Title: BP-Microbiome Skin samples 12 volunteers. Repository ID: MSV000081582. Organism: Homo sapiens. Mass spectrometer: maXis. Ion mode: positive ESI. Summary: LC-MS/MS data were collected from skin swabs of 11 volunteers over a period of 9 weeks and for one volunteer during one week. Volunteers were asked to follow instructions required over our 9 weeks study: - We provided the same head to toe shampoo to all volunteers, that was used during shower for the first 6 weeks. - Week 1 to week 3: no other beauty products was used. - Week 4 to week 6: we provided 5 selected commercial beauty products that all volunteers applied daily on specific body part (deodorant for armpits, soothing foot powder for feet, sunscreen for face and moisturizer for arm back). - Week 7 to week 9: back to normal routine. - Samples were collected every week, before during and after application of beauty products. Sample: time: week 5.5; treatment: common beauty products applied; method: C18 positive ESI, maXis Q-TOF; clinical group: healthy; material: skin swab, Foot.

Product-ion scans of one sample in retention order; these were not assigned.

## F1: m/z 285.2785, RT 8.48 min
(85.1028,348) / (113.0645,714) / (116.9744,268) / (172.0900,366) / (174.0357,401) / (205.1855,571) / (233.9009,294) / (241.2330,535) / (279.9133,366) / (285.2820,999)

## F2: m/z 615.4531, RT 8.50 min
(133.0852,897) / (146.0850,465) / (177.1118,426) / (199.1201,465) / (221.1402,426) / (230.1612,641) / (591.7053,437) / (606.9437,999) / (607.4299,835) / (615.4527,959)

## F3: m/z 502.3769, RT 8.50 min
(89.0558,475) / (109.1026,545) / (115.1117,744) / (117.0922,999) / (157.1224,489) / (175.1330,496) / (176.1401,779) / (233.1741,829) / (351.2373,496) / (499.3719,872)

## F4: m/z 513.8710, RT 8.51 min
(81.0314,511) / (101.0963,343) / (115.1118,999) / (117.0908,868) / (173.1534,842) / (175.1324,865) / (185.1342,781) / (214.1555,502) / (231.1949,488) / (233.1754,718)

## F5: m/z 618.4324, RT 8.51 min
(117.0927,554) / (133.0862,679) / (177.1124,726) / (221.1373,585) / (232.1257,999) / (298.1617,601) / (449.3190,601) / (606.9403,882) / (615.4530,671) / (616.4609,991)

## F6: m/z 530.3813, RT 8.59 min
(89.0602,999) / (124.0814,849) / (133.0853,571) / (177.1129,571) / (341.3419,566) / (393.7388,636) / (395.7291,620) / (493.3949,561) / (527.4012,647) / (527.4114,695)

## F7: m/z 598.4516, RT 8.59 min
(99.0825,931) / (175.1305,999) / (177.1203,650) / (235.1550,679) / (290.7402,892) / (309.1915,776) / (337.8543,669) / (400.3937,727) / (534.3917,727) / (595.4104,960)

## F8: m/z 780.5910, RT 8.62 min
(108.0897,612) / (117.0964,792) / (191.1507,630) / (270.7242,657) / (337.0986,864) / (371.3166,576) / (393.3017,819) / (448.2876,594) / (772.5659,621) / (780.5995,999)

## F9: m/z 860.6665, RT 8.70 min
(177.1064,180) / (197.2367,159) / (212.1810,162) / (256.2241,148) / (300.2388,144) / (473.3160,166) / (489.3635,146) / (491.3640,225) / (843.6338,144) / (860.6626,999)

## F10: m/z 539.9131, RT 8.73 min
(101.0969,197) / (115.1120,863) / (117.0917,607) / (173.1542,999) / (175.1335,350) / (185.1331,168) / (214.1564,202) / (231.1952,290) / (233.1766,377) / (307.2472,254)

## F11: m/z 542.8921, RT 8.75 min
(81.0318,193) / (115.1127,697) / (117.0904,738) / (173.1541,999) / (231.1990,234) / (233.1760,161) / (243.1742,172) / (291.2197,169) / (429.2780,198) / (445.3046,186)

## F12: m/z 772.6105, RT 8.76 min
(113.1343,348) / (115.1106,431) / (133.0870,598) / (173.1525,500) / (185.1409,343) / (243.1947,358) / (269.7195,999) / (328.2694,450) / (744.3823,392) / (772.6144,416)

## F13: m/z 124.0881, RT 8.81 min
(123.0913,246) / (124.0349,109) / (124.0863,999) / (124.1063,261)

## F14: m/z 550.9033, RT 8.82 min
(115.1121,348) / (133.0880,441) / (173.1511,273) / (175.1258,150) / (177.1096,148) / (215.1653,160) / (243.1884,167) / (283.1760,182) / (535.4590,999) / (536.4578,330)

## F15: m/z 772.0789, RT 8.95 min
(101.0949,368) / (115.1125,397) / (117.0910,559) / (173.1539,999) / (231.1933,215) / (233.1766,164) / (241.1967,191) / (269.7253,251) / (270.2192,184) / (298.7397,203)

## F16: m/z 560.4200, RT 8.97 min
(97.0622,476) / (115.1092,765) / (117.0887,999) / (142.0715,484) / (173.1500,819) / (227.8808,562) / (256.9309,507) / (326.7906,507) / (339.2551,523) / (545.6960,546)

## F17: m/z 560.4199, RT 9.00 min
(117.0938,715) / (173.1520,999) / (174.1406,876) / (211.0877,938) / (215.1623,839) / (226.9484,987) / (284.8138,691) / (289.2494,740) / (424.8050,752) / (429.2910,740)

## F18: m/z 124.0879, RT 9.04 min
(123.0922,137) / (124.0378,154) / (124.0868,999)

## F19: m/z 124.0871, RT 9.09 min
(107.0710,105) / (124.0873,999)

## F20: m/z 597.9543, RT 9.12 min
(101.0958,156) / (115.1121,870) / (117.0916,404) / (173.1535,999) / (175.1329,349) / (185.1335,155) / (231.1948,333) / (233.1748,337) / (243.1768,165) / (289.2376,153)

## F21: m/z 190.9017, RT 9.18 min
(104.0078,999) / (149.1064,792) / (163.1040,948) / (173.1035,675)

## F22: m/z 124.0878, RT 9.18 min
(121.0406,126) / (124.0884,999)

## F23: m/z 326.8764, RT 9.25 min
(90.9787,999) / (116.0519,347) / (158.9636,864) / (207.1037,270) / (212.8882,276) / (215.8950,194) / (226.0720,270) / (261.8929,411) / (281.8961,276) / (325.3156,317)

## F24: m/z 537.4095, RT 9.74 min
(151.1080,268) / (167.1010,281) / (189.1763,285) / (243.9437,285) / (273.1295,281) / (298.8651,264) / (342.7675,298) / (351.8440,272) / (421.7896,260) / (537.4066,999)

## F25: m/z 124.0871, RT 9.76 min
(105.9586,53) / (124.0862,999)

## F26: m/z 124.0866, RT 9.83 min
(105.9569,116) / (124.0871,999)

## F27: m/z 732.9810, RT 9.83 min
(190.9087,226) / (380.0379,144) / (409.7640,149) / (524.6843,202) / (689.4083,200) / (698.4855,999) / (698.9882,585) / (699.4912,426) / (699.9899,219) / (731.0321,147)

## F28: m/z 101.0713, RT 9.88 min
(83.6802,306) / (101.0718,999)

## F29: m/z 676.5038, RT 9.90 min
(115.1157,932) / (117.0909,999) / (118.0952,608) / (172.1188,508) / (175.1627,658) / (226.9447,575) / (262.9017,524) / (384.9134,516) / (447.3239,533) / (599.4412,541)

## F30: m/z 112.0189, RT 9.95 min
(88.0240,411) / (97.0101,696) / (97.0241,260) / (98.0081,577) / (100.0129,570) / (100.0304,170) / (101.0136,567) / (106.0168,515) / (109.0205,999) / (110.0160,595)

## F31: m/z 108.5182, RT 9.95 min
(87.0078,111) / (89.9548,111) / (90.9473,84) / (93.0025,99) / (97.0290,106) / (98.0140,999) / (98.0519,141) / (98.9614,84) / (100.0123,121)

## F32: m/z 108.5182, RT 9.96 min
(86.0066,102) / (88.0254,183) / (96.0089,243) / (97.0083,102) / (97.0277,158) / (98.0144,999) / (99.0049,101) / (99.9706,113) / (101.0148,115) / (107.0157,153)

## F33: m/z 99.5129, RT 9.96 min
(76.9318,127) / (78.9977,134) / (79.0190,153) / (88.0046,318) / (88.0228,999) / (89.0033,142) / (96.0095,239) / (97.0118,955) / (97.0302,414) / (98.0089,234)

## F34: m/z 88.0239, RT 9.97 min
(79.0190,999) / (83.6221,92) / (88.0232,684)

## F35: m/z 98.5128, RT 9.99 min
(78.0043,47) / (79.0186,150) / (80.9032,51) / (86.0093,71) / (87.0045,999) / (88.0053,82) / (88.0241,361) / (91.0269,44) / (96.0094,549) / (97.0104,214)

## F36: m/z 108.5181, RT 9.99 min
(86.0066,268) / (87.0040,999) / (89.0090,151) / (90.9486,464) / (95.0116,155) / (96.0090,516) / (98.0147,425) / (100.0123,140) / (105.0126,132) / (106.0163,173)

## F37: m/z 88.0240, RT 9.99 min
(79.0172,629) / (88.0246,999)

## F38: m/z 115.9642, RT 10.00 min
(74.9379,999) / (97.9692,579) / (97.9987,811) / (106.0081,825) / (107.9986,927) / (113.9648,767)
